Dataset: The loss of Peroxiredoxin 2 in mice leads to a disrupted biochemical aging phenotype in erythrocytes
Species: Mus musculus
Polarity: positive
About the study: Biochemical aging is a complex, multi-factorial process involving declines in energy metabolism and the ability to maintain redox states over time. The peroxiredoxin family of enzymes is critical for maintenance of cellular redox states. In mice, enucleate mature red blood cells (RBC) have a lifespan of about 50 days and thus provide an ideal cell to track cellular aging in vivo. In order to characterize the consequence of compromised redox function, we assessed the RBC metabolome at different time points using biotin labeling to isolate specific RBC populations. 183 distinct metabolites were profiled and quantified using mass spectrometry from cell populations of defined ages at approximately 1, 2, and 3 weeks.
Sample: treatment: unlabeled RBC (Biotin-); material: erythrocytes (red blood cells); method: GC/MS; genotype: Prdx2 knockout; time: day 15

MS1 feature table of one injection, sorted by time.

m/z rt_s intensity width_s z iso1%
87.1 244 7.6e4 3 - -
60.0 244 7.4e4 1 - -
63.1 244 7.2e4 2 - -
171.8 244 7.0e4 2 - -
187.4 244 6.9e4 2 - -
129.1 244 6.3e4 2 - -
71.4 245 1.9e5 2 - -
96.1 246 8.4e4 6 - -
55.1 246 8.7e4 5 - -
82.0 246 7.3e4 1 - -
125.3 246 1.6e5 2 - -
56.1 246 1.2e5 2 - -
103.1 246 8.0e4 1 - -
110.3 246 9.7e4 1 - -
80.2 246 9.0e4 1 - -
101.6 246 6.5e4 1 - -
79.1 246 6.2e4 1 - -
169.8 246 6.1e4 2 - -
102.2 247 1.3e5 1 - -
115.2 247 7.3e4 2 - -
115.0 247 1.0e5 2 - -
66.1 248 6.4e4 2 - -
71.8 248 1.0e5 2 - -
78.1 248 7.9e4 1 - -
187.5 248 6.4e4 3 - -
209.1 248 1.8e5 2 - -
208.1 249 2.4e5 2 - -
191.1 249 1.7e5 1 - -
206.2 249 1.3e5 2 - -
295.2 249 1.7e5 1 1 23
57.9 249 7.0e4 3 - -
71.2 249 1.0e5 2 - -
132.7 249 6.9e4 1 - -
96.0 250 9.3e4 4 - -
116.1 251 7.8e4 2 - -
318.1 251 1.6e5 2 1 20
71.6 251 1.1e5 1 - -
225.3 251 1.2e5 2 - -
151.2 251 6.2e4 4 - -
146.3 252 1.4e5 1 - -
